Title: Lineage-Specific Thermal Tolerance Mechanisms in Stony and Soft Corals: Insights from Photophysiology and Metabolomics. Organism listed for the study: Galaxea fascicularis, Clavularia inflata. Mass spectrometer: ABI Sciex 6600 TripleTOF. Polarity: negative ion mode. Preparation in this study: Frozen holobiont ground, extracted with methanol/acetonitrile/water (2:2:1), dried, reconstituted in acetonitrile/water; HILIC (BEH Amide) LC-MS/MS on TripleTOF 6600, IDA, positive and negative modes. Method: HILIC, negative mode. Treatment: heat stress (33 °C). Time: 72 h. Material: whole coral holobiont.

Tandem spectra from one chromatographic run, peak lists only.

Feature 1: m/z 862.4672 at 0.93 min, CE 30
Product m/z	norm. int.
78.9199	0.146
80.9164	0.016
766.5288	1.000
766.5777	0.106
768.5580	0.588
768.6011	0.082
780.5656	0.049
830.5667	0.068
862.4756	0.112

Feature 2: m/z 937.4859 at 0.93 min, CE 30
Product m/z	norm. int.
841.4487	0.330
855.4757	1.000

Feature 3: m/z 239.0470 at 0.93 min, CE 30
Product m/z	norm. int.
59.0136	0.063
71.0134	0.021
78.9184	1.000
79.9569	0.044
80.9169	0.388
95.0164	0.027
95.9752	0.048
97.0273	0.040
159.0908	0.089
223.0244	0.122

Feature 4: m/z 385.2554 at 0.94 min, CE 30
Product m/z	norm. int.
139.1126	0.075
169.1220	0.061
213.1508	0.071
221.1517	0.284
227.1267	0.073
265.1432	0.841
293.2105	0.201
297.1705	1.000
305.2148	0.063
317.2033	0.055

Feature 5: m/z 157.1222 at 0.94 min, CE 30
Product m/z	norm. int.
59.0140	1.000

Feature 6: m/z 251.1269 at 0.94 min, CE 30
Product m/z	norm. int.
61.9889	1.000
78.9173	0.148
80.9173	0.331
126.0533	0.225
169.8410	0.261
169.8539	0.958

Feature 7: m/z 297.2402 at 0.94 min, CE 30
Product m/z	norm. int.
78.9207	0.431
80.9138	0.196
221.1520	0.830
247.1295	0.229
251.2333	1.000
265.1445	0.553
279.2360	0.324
297.2444	0.293

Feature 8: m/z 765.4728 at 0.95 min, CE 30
Product m/z	norm. int.
763.0325	0.013
765.4794	1.000

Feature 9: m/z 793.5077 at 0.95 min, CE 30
Product m/z	norm. int.
752.5281	0.005
765.4767	0.023
765.5181	0.006
790.9745	0.010
793.5101	1.000

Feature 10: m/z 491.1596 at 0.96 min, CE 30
Product m/z	norm. int.
78.9191	1.000
80.9198	0.017
255.2348	0.019

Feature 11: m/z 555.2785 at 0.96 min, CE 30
Product m/z	norm. int.
225.0061	0.009
555.2828	1.000

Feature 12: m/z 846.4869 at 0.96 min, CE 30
Product m/z	norm. int.
78.9190	0.026
301.2160	0.016
303.2311	0.027
750.5402	0.374
752.5574	1.000
846.4933	0.160

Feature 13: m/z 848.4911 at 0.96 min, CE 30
Product m/z	norm. int.
80.9167	0.020
303.2323	0.019
752.5596	1.000
754.5677	0.243
848.4979	0.170

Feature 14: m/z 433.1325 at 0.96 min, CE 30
Product m/z	norm. int.
78.9187	0.078
80.9174	1.000
182.8231	0.034
226.0303	0.023
227.0198	0.015

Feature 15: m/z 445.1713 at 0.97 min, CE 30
Product m/z	norm. int.
78.9193	0.233
80.9164	1.000
367.2483	0.037

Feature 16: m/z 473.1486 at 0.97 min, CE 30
Product m/z	norm. int.
78.9179	1.000
80.9167	0.568
255.2252	0.046

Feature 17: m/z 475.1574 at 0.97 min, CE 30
Product m/z	norm. int.
78.9189	1.000
80.9178	0.400
295.2259	0.058

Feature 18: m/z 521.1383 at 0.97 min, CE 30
Product m/z	norm. int.
78.9183	0.960
80.9171	1.000
162.8452	0.113
293.2449	0.152

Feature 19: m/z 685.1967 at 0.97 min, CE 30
Product m/z	norm. int.
78.9186	0.172
374.1839	0.013
559.4701	0.016
561.2437	1.000
561.2722	0.061
561.2945	0.012
605.2811	0.040
685.1946	0.709

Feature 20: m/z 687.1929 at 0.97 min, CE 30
Product m/z	norm. int.
78.9216	0.033
80.9175	0.144
561.2462	1.000
561.3104	0.013
563.2490	0.132
605.2785	0.034
685.1859	0.022
687.1998	0.784

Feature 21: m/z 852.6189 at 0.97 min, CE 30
Product m/z	norm. int.
80.9140	0.023
306.2445	0.021
561.2606	0.032
731.4836	0.023
756.5850	0.907
758.5729	0.028
758.6047	0.102
776.0838	0.023
778.5648	1.000
793.5343	0.019

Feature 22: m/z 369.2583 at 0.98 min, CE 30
Product m/z	norm. int.
59.0135	0.011
78.9186	0.149
80.9164	0.095
265.1504	0.012
275.2312	0.048
296.2274	0.025
319.2259	1.000
337.2357	0.080
337.2574	0.053

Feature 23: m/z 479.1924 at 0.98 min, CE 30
Product m/z	norm. int.
78.9182	1.000
80.9165	0.724
227.0224	0.084
229.0078	0.045

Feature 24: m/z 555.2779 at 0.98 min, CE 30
Product m/z	norm. int.
225.0112	0.005
555.2803	1.000

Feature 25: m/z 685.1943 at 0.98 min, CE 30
Product m/z	norm. int.
78.9202	0.059
555.2796	0.032
561.2478	1.000
685.1904	0.489

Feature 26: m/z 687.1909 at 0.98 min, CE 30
Product m/z	norm. int.
78.9211	0.023
80.9168	0.107
374.1746	0.025
561.2455	1.000
561.3320	0.015
563.2493	0.086
563.2719	0.046
687.1860	0.207

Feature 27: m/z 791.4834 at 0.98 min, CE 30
Product m/z	norm. int.
717.5496	0.014
791.4952	1.000

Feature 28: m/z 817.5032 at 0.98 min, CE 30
Product m/z	norm. int.
743.5508	0.011
791.4766	0.015
817.5115	1.000

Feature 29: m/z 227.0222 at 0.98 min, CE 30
Product m/z	norm. int.
79.9581	0.031
96.9609	1.000
227.0254	0.842

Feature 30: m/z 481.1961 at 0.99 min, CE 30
Product m/z	norm. int.
78.9195	0.064
80.9169	1.000
245.0276	0.024
245.0480	0.056
301.2052	0.044
347.2527	0.048

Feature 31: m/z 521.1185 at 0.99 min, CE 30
Product m/z	norm. int.
78.9202	0.624
80.9154	1.000
162.8451	0.146
293.2423	0.078

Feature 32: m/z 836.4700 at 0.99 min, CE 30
Product m/z	norm. int.
80.9188	0.071
480.3111	0.042
657.4901	0.173
740.1944	0.052
740.5187	1.000
740.5577	0.118
742.5367	0.686
742.5920	0.039
754.5823	0.040
836.4713	0.250

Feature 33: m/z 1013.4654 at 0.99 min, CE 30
Product m/z	norm. int.
78.9195	0.035
80.9176	0.083
227.0281	0.008
913.4246	0.008
1013.4596	1.000

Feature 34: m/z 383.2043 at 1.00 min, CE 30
Product m/z	norm. int.
81.0329	0.058
84.0202	0.039
95.0481	0.053
97.0294	0.090
99.0832	0.039
137.0601	0.134
141.0898	0.090
159.0868	0.037
347.2566	1.000
365.2632	0.143

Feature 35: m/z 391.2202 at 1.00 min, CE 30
Product m/z	norm. int.
78.9180	0.039
80.9172	0.095
152.9920	0.038
248.9665	0.012
248.9823	0.027
255.2305	1.000

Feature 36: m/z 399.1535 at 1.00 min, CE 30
Product m/z	norm. int.
78.9188	1.000
80.9169	0.296
255.2340	0.015
303.2618	0.010
347.2571	0.768
365.2637	0.062

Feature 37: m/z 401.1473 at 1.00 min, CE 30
Product m/z	norm. int.
78.9194	0.059
80.9173	1.000
257.2346	0.011

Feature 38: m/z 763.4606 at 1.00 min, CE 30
Product m/z	norm. int.
761.0318	0.006
763.4625	1.000

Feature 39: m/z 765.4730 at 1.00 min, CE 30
Product m/z	norm. int.
763.4615	0.007
765.4785	1.000

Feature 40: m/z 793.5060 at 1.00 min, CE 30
Product m/z	norm. int.
765.4761	0.014
793.5110	1.000

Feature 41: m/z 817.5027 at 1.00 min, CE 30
Product m/z	norm. int.
743.5235	0.006
793.5064	0.044
793.5645	0.007
817.5107	1.000

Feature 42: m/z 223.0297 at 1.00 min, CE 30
Product m/z	norm. int.
41.0069	0.095
44.9987	0.298
57.0360	0.224
59.0161	0.797
78.9217	0.724
79.9580	0.796
80.9165	1.000
80.9645	0.267
96.9615	0.876
149.0072	0.724

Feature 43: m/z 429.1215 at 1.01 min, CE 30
Product m/z	norm. int.
59.0138	0.012
61.9865	0.032
78.9186	1.000
80.9173	0.301
399.3495	0.041

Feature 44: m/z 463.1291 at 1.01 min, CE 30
Product m/z	norm. int.
61.9904	0.011
78.9191	1.000
80.9184	0.017
227.1973	0.015
258.0588	0.011

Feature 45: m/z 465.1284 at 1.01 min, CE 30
Product m/z	norm. int.
78.9181	0.051
80.9170	1.000
141.0959	0.012
258.0600	0.014

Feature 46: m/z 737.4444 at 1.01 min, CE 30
Product m/z	norm. int.
227.0266	0.039
303.2375	0.027
657.4741	0.026
657.5024	0.289
737.4430	1.000

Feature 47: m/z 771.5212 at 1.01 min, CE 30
Product m/z	norm. int.
80.9184	0.093
153.0000	0.021
307.2562	0.136
535.2833	0.239
535.2999	0.080
535.3218	0.040
737.4503	0.375
771.5309	1.000

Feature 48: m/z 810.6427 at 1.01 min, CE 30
Product m/z	norm. int.
119.0369	0.019
630.5759	0.033
707.5143	0.035
714.5115	0.035
716.4897	0.035
716.5240	0.197
716.5428	0.081
736.5531	0.059
750.5412	0.095
810.6373	1.000

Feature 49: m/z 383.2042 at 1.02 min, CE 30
Product m/z	norm. int.
95.0500	0.041
97.0279	0.053
97.0660	0.033
107.0502	0.025
121.0655	0.030
137.0623	0.108
141.0927	0.064
161.0954	0.026
347.2584	1.000
365.2667	0.089

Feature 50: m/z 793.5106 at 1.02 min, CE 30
Product m/z	norm. int.
790.9785	0.008
793.5114	1.000

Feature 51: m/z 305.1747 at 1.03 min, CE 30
Product m/z	norm. int.
78.9150	1.000
80.9179	0.759
127.0773	0.212
135.1197	0.654
143.0335	0.449
143.1102	0.337

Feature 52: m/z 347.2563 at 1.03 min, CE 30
Product m/z	norm. int.
78.9188	0.090
165.0922	0.033
167.1087	0.033
179.1107	0.045
227.0257	0.076
275.1891	0.056
293.1750	0.058
329.1749	0.031
329.2470	0.123
347.2541	1.000

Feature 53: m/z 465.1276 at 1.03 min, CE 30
Product m/z	norm. int.
78.9196	0.045
80.9166	1.000
196.0324	0.012
303.2178	0.015

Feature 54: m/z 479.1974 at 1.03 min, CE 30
Product m/z	norm. int.
78.9191	1.000
80.9170	0.224
228.0452	0.026
251.1961	0.027
347.2538	0.053
365.2661	0.081
465.3210	0.012

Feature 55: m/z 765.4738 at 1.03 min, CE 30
Product m/z	norm. int.
765.4791	1.000

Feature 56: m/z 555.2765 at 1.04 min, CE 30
Product m/z	norm. int.
555.2802	1.000

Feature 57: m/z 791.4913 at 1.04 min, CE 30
Product m/z	norm. int.
717.5207	0.015
722.5063	0.023
791.4963	1.000

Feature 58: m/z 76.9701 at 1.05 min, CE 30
Product m/z	norm. int.
59.9685	1.000
76.9712	0.646

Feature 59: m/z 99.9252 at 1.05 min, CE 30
Product m/z	norm. int.
41.9993	1.000
83.9320	0.870

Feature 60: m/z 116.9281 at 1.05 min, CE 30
Product m/z	norm. int.
99.9259	1.000
116.9311	0.025

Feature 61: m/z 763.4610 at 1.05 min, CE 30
Product m/z	norm. int.
763.4648	1.000

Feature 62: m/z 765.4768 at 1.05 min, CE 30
Product m/z	norm. int.
763.4639	0.007
765.4804	1.000

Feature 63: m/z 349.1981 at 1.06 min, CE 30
Product m/z	norm. int.
43.0204	0.034
59.0158	0.040
61.9886	1.000
111.0885	0.046
113.1002	0.065
135.0821	0.092
139.1094	0.031
141.0930	0.031
147.0771	0.032
253.2294	0.084

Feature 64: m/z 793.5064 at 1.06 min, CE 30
Product m/z	norm. int.
790.9613	0.005
793.5130	1.000

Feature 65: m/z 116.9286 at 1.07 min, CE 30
Product m/z	norm. int.
99.9260	1.000
116.9287	0.039

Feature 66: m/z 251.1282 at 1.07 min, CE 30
Product m/z	norm. int.
61.9886	1.000
78.9204	0.021
81.0353	0.011
85.0283	0.029
96.9597	0.021
227.0180	0.032

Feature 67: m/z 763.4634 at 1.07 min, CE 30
Product m/z	norm. int.
763.4655	1.000

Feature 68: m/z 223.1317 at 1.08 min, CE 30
Product m/z	norm. int.
41.9995	0.298
43.0201	0.402
59.0154	1.000
78.9224	0.680
80.9635	0.344
85.0250	0.847
97.0286	0.302
133.0624	0.177
149.0080	0.935
177.0825	0.815

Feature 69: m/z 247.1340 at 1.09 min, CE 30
Product m/z	norm. int.
247.1762	1.000

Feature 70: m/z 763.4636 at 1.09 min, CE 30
Product m/z	norm. int.
761.0317	0.005
763.4647	1.000

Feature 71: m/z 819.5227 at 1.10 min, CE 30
Product m/z	norm. int.
745.5222	0.006
745.5621	0.009
819.5236	1.000

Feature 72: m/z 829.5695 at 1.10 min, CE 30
Product m/z	norm. int.
61.9905	0.336
708.4941	0.297
709.4849	0.438
752.5323	0.209
752.5573	0.241
754.5651	0.290
755.5760	1.000
767.5609	0.260
819.5301	0.924
829.5787	0.707

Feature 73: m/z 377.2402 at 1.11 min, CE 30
Product m/z	norm. int.
78.9592	0.077
113.0976	0.014
126.0589	0.008
127.0615	0.010
151.1129	0.011
181.0885	0.010
183.1007	0.016
221.1140	0.009
341.2212	0.017
377.2443	1.000

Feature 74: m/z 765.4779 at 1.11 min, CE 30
Product m/z	norm. int.
765.4801	1.000

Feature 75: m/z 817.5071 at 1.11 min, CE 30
Product m/z	norm. int.
743.5385	0.013
765.4797	0.078
817.5135	1.000

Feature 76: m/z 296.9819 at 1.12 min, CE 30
Product m/z	norm. int.
43.0196	0.032
57.9760	0.123
59.0147	0.043
61.9882	1.000
79.9581	0.043
116.9301	0.017

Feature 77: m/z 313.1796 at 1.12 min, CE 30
Product m/z	norm. int.
59.0183	0.170
61.9894	0.782
91.0234	0.632
136.0413	0.258
228.0187	0.333
228.0304	1.000
253.2147	0.703

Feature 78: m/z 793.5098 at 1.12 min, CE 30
Product m/z	norm. int.
793.5100	1.000

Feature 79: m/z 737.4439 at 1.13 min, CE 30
Product m/z	norm. int.
403.2315	0.008
405.2759	0.008
737.4456	1.000

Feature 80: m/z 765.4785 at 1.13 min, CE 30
Product m/z	norm. int.
765.4799	1.000

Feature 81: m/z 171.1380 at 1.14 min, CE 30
Product m/z	norm. int.
96.9578	1.000

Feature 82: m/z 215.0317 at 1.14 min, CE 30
Product m/z	norm. int.
59.0116	1.000
92.0158	0.937
135.0414	0.378

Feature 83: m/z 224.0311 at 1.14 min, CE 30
Product m/z	norm. int.
61.9889	0.496
71.0165	0.398
81.0358	0.213
83.0158	0.215
97.0292	0.737
98.0326	0.234
113.0209	0.335
113.0286	0.377
143.0318	0.707
161.0430	1.000

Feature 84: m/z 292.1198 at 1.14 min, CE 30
Product m/z	norm. int.
61.9894	0.031
79.9536	0.009
79.9601	0.031
80.9670	0.067
124.0079	0.106
255.2350	0.064
292.1182	1.000

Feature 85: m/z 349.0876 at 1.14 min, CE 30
Product m/z	norm. int.
61.9886	1.000
69.0326	0.034
95.0134	0.029
113.0946	0.104
135.0846	0.027
147.0812	0.029
153.0963	0.029
163.1117	0.045
177.1269	0.024
264.9868	0.038

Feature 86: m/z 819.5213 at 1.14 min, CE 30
Product m/z	norm. int.
785.5408	0.008
819.5285	1.000

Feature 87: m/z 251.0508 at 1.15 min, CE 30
Product m/z	norm. int.
61.9883	1.000

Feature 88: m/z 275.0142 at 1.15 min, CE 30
Product m/z	norm. int.
57.9758	1.000
59.0140	0.024

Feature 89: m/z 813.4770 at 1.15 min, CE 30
Product m/z	norm. int.
739.5021	0.027
739.5948	0.008
752.5579	0.019
753.5720	0.009
753.6073	0.006
810.8801	0.007
813.4810	1.000

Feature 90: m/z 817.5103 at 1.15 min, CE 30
Product m/z	norm. int.
743.5391	0.011
813.4819	0.007
814.9118	0.009
817.5121	1.000

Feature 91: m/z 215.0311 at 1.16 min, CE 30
Product m/z	norm. int.
59.0183	1.000

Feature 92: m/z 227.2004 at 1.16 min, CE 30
Product m/z	norm. int.
71.0148	0.012
79.9603	0.017
96.9598	1.000
167.0028	0.012

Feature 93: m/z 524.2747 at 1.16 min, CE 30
Product m/z	norm. int.
141.0958	0.096
143.0331	0.319
161.0464	0.123
169.0972	0.231
192.0021	0.090
317.2142	0.086
331.2602	1.000
335.2170	0.719
335.2351	0.281
524.2689	0.537

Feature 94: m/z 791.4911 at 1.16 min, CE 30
Product m/z	norm. int.
717.5256	0.006
788.9793	0.008
791.4952	1.000

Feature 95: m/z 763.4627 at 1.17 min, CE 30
Product m/z	norm. int.
763.4662	1.000

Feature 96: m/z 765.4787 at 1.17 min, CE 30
Product m/z	norm. int.
763.4717	0.007
765.4803	1.000

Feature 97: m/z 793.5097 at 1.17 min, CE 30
Product m/z	norm. int.
765.4845	0.020
793.5125	1.000

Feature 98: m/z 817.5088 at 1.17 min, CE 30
Product m/z	norm. int.
793.5149	0.042
817.5111	1.000

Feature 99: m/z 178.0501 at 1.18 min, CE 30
Product m/z	norm. int.
59.0150	0.215
79.9574	1.000

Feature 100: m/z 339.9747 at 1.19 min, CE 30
Product m/z	norm. int.
61.9878	0.547
100.9316	0.317
109.9348	0.199
110.0202	0.066
116.9300	0.444
162.0179	0.241
231.9674	0.096
248.9664	0.100
277.9707	1.000

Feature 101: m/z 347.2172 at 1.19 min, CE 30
Product m/z	norm. int.
59.0138	0.388
113.0411	0.477
135.0259	0.521
137.0965	0.525
141.0940	0.400
147.0846	0.544
149.0937	0.822
163.1093	0.859
188.1161	1.000
189.1216	0.771

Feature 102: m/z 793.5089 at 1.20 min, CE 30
Product m/z	norm. int.
793.5109	1.000

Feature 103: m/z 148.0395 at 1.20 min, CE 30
Product m/z	norm. int.
67.0192	1.000

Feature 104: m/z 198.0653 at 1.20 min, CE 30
Product m/z	norm. int.
42.0004	1.000
71.0118	0.260
170.9968	0.404

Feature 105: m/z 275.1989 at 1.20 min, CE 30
Product m/z	norm. int.
57.9761	1.000
61.9876	0.034

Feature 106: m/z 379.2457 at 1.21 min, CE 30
Product m/z	norm. int.
111.0833	0.157
143.0436	0.142
183.0980	0.181
183.1082	0.281
199.1696	0.168
204.1178	0.127
221.1151	0.331
283.1963	0.200
283.2613	1.000
343.2268	0.385

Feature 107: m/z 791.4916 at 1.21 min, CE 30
Product m/z	norm. int.
717.5329	0.008
788.9945	0.007
791.4991	1.000

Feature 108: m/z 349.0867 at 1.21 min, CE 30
Product m/z	norm. int.
61.9886	1.000
81.0328	0.049
113.0993	0.084
137.0588	0.048
155.0704	0.068
187.1115	0.056
191.1476	0.071
233.1456	0.052
248.9773	0.092
273.2233	0.045

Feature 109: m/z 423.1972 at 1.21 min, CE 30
Product m/z	norm. int.
111.0449	0.676
243.1980	1.000

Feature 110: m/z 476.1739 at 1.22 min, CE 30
Product m/z	norm. int.
61.9896	1.000
192.0010	0.126
243.1757	0.045
283.2630	0.610
296.2321	0.033
419.2495	0.078
419.2753	0.039

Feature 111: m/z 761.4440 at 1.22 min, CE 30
Product m/z	norm. int.
759.0242	0.009
761.4482	1.000

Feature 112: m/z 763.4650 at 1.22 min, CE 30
Product m/z	norm. int.
763.4673	1.000

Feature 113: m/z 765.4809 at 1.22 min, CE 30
Product m/z	norm. int.
765.4801	1.000

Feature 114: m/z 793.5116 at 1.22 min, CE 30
Product m/z	norm. int.
793.5123	1.000

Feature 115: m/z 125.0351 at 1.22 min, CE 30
Product m/z	norm. int.
42.0004	1.000
61.9897	0.012
81.9571	0.018

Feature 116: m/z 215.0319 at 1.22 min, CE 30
Product m/z	norm. int.
59.0172	0.928
61.9875	0.634
96.9601	0.397
117.0286	0.436
135.0388	0.936
154.0457	1.000

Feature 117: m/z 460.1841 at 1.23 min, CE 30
Product m/z	norm. int.
57.9793	0.142
61.9889	0.931
403.2536	1.000

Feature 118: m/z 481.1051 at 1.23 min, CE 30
Product m/z	norm. int.
124.0385	0.057
125.0287	0.043
168.0713	0.033
196.0604	1.000
240.0509	0.356
245.0373	0.080
